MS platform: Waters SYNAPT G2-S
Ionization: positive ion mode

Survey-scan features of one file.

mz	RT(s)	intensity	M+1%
128.968	5	3.2e2	-
428.033	8	3.2e2	-
428.027	10	2.8e2	-
150.127	10	2.8e2	-
149.039	11	2.4e2	-
128.969	12	2.5e2	-
428.029	13	4.5e2	-
124.039	13	2.9e2	-
280.106	15	4.4e2	-
150.127	16	3.1e2	-
197.141	16	2.9e2	-
149.038	17	2.5e2	-
183.125	19	2.4e2	-
428.031	19	3.0e2	-
194.130	19	4.8e2	20
128.969	22	2.7e2	-
124.040	23	3.1e2	-
111.107	28	2.2e2	-
149.038	28	2.6e2	-
428.030	29	2.6e2	-
194.130	30	4.4e2	-
128.968	34	3.6e2	-
428.030	36	2.5e2	-
150.127	37	2.5e2	-
124.040	39	3.5e2	-
136.078	40	2.7e2	-
150.128	41	2.7e2	-
149.038	44	2.3e2	-
124.040	45	3.9e2	-
140.017	48	2.3e2	-
128.968	49	2.8e2	-
171.163	49	2.6e2	-
428.029	49	2.3e2	-
124.040	50	2.7e2	-
83.013	53	2.7e2	-
136.077	53	2.3e2	-
150.127	54	3.5e2	-
140.018	55	2.5e2	-
171.164	56	2.4e2	-
256.973	56	2.6e2	-
128.969	57	3.4e2	-
183.127	57	2.2e2	-
194.129	58	5.4e2	-
149.038	61	2.6e2	-
111.107	61	2.5e2	-
140.017	61	2.7e2	-
471.990	62	2.8e2	-
507.987	62	2.4e2	-
465.976	62	3.1e2	-
124.041	63	3.1e2	-
465.971	64	2.9e2	-
122.076	65	2.4e2	-
507.990	66	4.6e2	-
429.032	66	5.3e2	-
124.039	66	3.0e2	-
111.107	68	2.9e2	-
430.036	68	2.2e2	-
149.038	68	2.5e2	-
507.988	69	3.3e2	-
124.040	69	2.3e2	-
139.065	69	2.6e2	-
150.127	70	2.6e2	-
434.041	70	2.6e2	-
157.057	70	2.4e2	-
165.019	74	5.4e2	-
280.107	75	2.6e2	-
183.127	76	2.8e2	-
285.106	79	3.0e2	-
139.065	79	2.3e2	-
194.129	80	4.3e2	-
150.127	80	3.5e2	-
112.995	80	2.3e2	-
194.132	81	3.5e2	-
428.025	81	3.4e2	-
83.013	82	2.7e2	-
124.040	82	3.3e2	-
140.017	82	2.4e2	-
83.014	83	4.0e2	-
111.108	84	2.3e2	-
183.126	84	2.5e2	-
136.077	85	3.2e2	-
194.132	85	3.6e2	-
128.968	86	3.6e2	-
280.100	86	3.9e2	-
111.107	86	2.6e2	-
165.018	87	3.4e2	-
256.973	88	2.9e2	-
171.163	89	2.3e2	-
140.017	89	2.4e2	-
256.971	91	2.3e2	-
194.130	92	4.8e2	-
149.037	92	2.5e2	-
428.032	92	3.1e2	-
140.016	92	2.9e2	-
183.126	93	3.0e2	-
128.969	95	2.4e2	-
256.971	95	3.0e2	-
149.037	96	2.5e2	-
128.969	96	2.5e2	-
428.028	97	4.1e2	-
